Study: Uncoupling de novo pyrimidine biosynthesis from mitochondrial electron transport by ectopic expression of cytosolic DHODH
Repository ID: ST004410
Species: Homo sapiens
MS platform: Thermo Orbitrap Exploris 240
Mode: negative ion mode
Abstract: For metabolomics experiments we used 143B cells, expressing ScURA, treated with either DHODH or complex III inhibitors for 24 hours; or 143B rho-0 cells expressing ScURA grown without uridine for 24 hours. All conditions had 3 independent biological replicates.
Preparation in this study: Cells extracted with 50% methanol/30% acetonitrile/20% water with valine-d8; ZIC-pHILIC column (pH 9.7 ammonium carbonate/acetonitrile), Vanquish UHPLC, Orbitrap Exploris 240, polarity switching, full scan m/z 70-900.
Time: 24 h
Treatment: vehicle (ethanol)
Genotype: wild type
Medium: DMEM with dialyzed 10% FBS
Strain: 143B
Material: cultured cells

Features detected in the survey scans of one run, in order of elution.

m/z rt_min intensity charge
205.160 0.88 2.1e5 -
154.087 0.92 1.2e5 -
238.128 0.94 3.1e5 -
184.961 0.96 1.8e5 -
89.043 0.97 1.9e5 -
98.967 0.97 1.6e5 -
60.987 1.03 6.1e5 -
128.997 1.03 2.0e5 -
60.978 1.03 1.6e5 -
115.076 1.03 1.6e5 -
60.986 1.05 7.0e5 -
131.071 1.05 1.3e5 -
61.000 1.07 5.0e5 -
169.098 1.07 3.2e5 -
178.903 1.07 1.5e5 -
273.127 1.11 9.5e5 -
885.549 1.11 4.1e5 1
749.531 1.11 2.7e5 -
786.529 1.11 1.6e5 -
387.155 1.13 1.5e6 -
441.203 1.13 6.7e5 -
788.545 1.13 5.5e5 1
750.545 1.13 4.8e5 -
846.586 1.13 4.4e5 -
748.528 1.13 2.8e5 -
485.069 1.13 2.0e5 -
237.124 1.14 1.9e6 -
820.571 1.14 1.0e6 1
766.540 1.14 7.4e5 1
339.199 1.14 5.5e5 -
742.539 1.14 4.6e5 1
849.605 1.14 2.3e5 -
255.237 1.14 2.1e5 -
834.528 1.14 1.9e5 -
80.965 1.16 4.5e5 -
226.864 1.16 4.2e5 -
763.561 1.16 2.8e5 -
806.592 1.16 2.0e5 -
441.252 1.16 1.6e5 -
722.513 1.18 3.0e5 -
